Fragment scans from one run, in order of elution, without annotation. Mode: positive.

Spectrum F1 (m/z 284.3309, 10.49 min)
# Peak m/z | INTENSITY
60.0795 | 13.1
284.3304 | 100.0

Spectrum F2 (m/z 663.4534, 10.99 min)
# Peak m/z | INTENSITY
57.0697 | 29.8
60.0554 | 4.6
91.0534 | 2.6
95.0830 | 2.9
147.1147 | 3.4
212.0962 | 5.1
251.0468 | 6.8
327.0748 | 8.3
383.1398 | 28.0
384.1384 | 8.3
439.2028 | 71.0
440.1578 | 3.9
440.2056 | 21.4
441.2072 | 6.6
495.2660 | 100.0
496.2702 | 39.0
497.2744 | 10.9
543.3842 | 3.4
551.3292 | 16.9
552.3300 | 9.8

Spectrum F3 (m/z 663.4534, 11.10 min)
# Peak m/z | INTENSITY
55.0539 | 4.3
57.0700 | 12.8
124.1194 | 4.5
251.0415 | 3.5
252.0497 | 4.1
263.0582 | 3.5
327.0778 | 6.4
350.2358 | 2.9
383.1398 | 22.0
384.1470 | 3.1
439.2021 | 51.7
440.2058 | 17.5
495.2651 | 100.0
496.2683 | 33.6
497.2699 | 5.4
551.3303 | 7.5
552.3278 | 2.5

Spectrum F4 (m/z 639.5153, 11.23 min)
# Peak m/z | INTENSITY
57.0692 | 100.0
95.0850 | 73.5
247.9829 | 4.5

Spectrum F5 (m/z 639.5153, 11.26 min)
# Peak m/z | INTENSITY
87.0433 | 10.5
275.1916 | 3.9
327.1712 | 2.8
397.2932 | 4.5
398.3028 | 5.8
426.3344 | 7.8
481.3964 | 3.7
600.5195 | 5.0
639.5166 | 100.0

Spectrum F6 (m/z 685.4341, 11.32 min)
# Peak m/z | INTENSITY
167.1437 | 4.7
185.1334 | 1.4
379.2203 | 13.2
423.4199 | 4.1
429.2752 | 16.3
570.4862 | 11.2
670.5377 | 3.0
685.4300 | 100.0

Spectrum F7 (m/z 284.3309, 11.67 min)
# Peak m/z | INTENSITY
57.0708 | 6.5
284.3325 | 100.0

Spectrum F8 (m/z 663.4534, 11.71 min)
# Peak m/z | INTENSITY
57.0708 | 5.4
109.1020 | 6.6
121.0144 | 2.7
123.1147 | 9.8
309.1303 | 7.1
311.2911 | 3.7
329.0769 | 7.9
383.1363 | 29.8
385.1489 | 12.7
439.2020 | 58.7
440.2085 | 20.6
440.3395 | 4.0
441.2081 | 8.3
495.2635 | 100.0
496.2676 | 79.1
497.2768 | 4.4
497.4011 | 2.3
498.2727 | 9.8
544.3826 | 16.2
551.3184 | 19.1
552.3383 | 2.2

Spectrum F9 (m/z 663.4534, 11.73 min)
# Peak m/z | INTENSITY
57.0709 | 45.9
81.0697 | 10.8
91.0540 | 13.0
123.0798 | 2.5
239.0846 | 33.3
311.2937 | 12.3
327.0818 | 32.4
383.1391 | 48.3
384.1418 | 11.5
439.2022 | 64.9
440.2046 | 17.1
495.2652 | 100.0
495.3503 | 2.6
496.2716 | 47.5
497.2708 | 31.6
498.4090 | 3.1
543.3823 | 6.6
544.3799 | 3.1
551.3228 | 26.2
552.3231 | 9.9
579.4171 | 3.7

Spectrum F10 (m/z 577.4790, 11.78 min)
# Peak m/z | INTENSITY
93.0675 | 3.3
93.0776 | 1.5
133.0828 | 0.9
135.1151 | 4.0
164.9147 | 1.7
302.2041 | 0.6
310.0777 | 0.8
408.1964 | 1.0
461.3964 | 2.2
491.3976 | 3.2
577.4774 | 100.0

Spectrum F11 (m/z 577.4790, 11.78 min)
# Peak m/z | INTENSITY
62.9815 | 24.5
69.0674 | 13.3
71.0891 | 1.2
151.0336 | 26.8
155.1358 | 31.7
224.9869 | 32.5
225.2173 | 11.1
239.0040 | 6.0
243.0015 | 2.4
298.3470 | 14.5
363.2241 | 4.6
391.2009 | 10.7
577.4806 | 100.0

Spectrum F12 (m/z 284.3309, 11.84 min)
# Peak m/z | INTENSITY
57.0685 | 31.2
268.2962 | 12.9
284.3282 | 100.0

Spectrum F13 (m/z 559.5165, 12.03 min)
# Peak m/z | INTENSITY
57.0682 | 4.0
100.1192 | 6.8
255.2266 | 3.3
269.2465 | 29.7
270.2511 | 6.0
279.0922 | 0.9
559.5165 | 100.0

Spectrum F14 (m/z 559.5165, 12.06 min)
# Peak m/z | INTENSITY
55.0538 | 67.2
95.0864 | 100.0
222.1223 | 38.5

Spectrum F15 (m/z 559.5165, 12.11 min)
# Peak m/z | INTENSITY
81.0691 | 100.0
105.0674 | 96.8
147.0870 | 5.1
286.6859 | 19.1

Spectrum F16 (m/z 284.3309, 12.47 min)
# Peak m/z | INTENSITY
60.0806 | 17.3
284.3311 | 100.0

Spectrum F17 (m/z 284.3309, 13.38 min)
# Peak m/z | INTENSITY
136.0985 | 16.2
284.3319 | 100.0

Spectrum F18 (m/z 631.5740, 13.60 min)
# Peak m/z | INTENSITY
57.0711 | 7.2
117.0813 | 6.1
239.1483 | 1.5
255.2323 | 19.4
269.2478 | 10.0
270.2508 | 5.5
283.2617 | 54.9
284.2620 | 15.4
297.2769 | 6.0
298.2784 | 2.7
433.3440 | 5.2
434.3528 | 3.4
474.2199 | 2.0
519.5120 | 1.2
613.5579 | 2.0
631.5759 | 100.0

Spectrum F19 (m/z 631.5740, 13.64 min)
# Peak m/z | INTENSITY
57.0691 | 2.8
83.0842 | 2.4
163.1461 | 3.0
255.2305 | 4.7
256.2362 | 3.0
269.2467 | 15.6
269.8867 | 1.2
270.2466 | 3.4
271.2595 | 3.0
283.2616 | 50.9
284.2672 | 17.5
285.2656 | 2.5
297.2775 | 15.3
335.2983 | 5.0
353.3242 | 1.4
391.3323 | 2.6
435.3612 | 3.4
629.7145 | 1.6
631.5722 | 100.0

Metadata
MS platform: 6545 Q-TOF LC/MS
Study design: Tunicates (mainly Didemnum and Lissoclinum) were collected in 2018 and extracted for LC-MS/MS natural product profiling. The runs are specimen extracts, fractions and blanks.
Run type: blank
Method: Agilent 6545 Q-TOF LC/MS
Title: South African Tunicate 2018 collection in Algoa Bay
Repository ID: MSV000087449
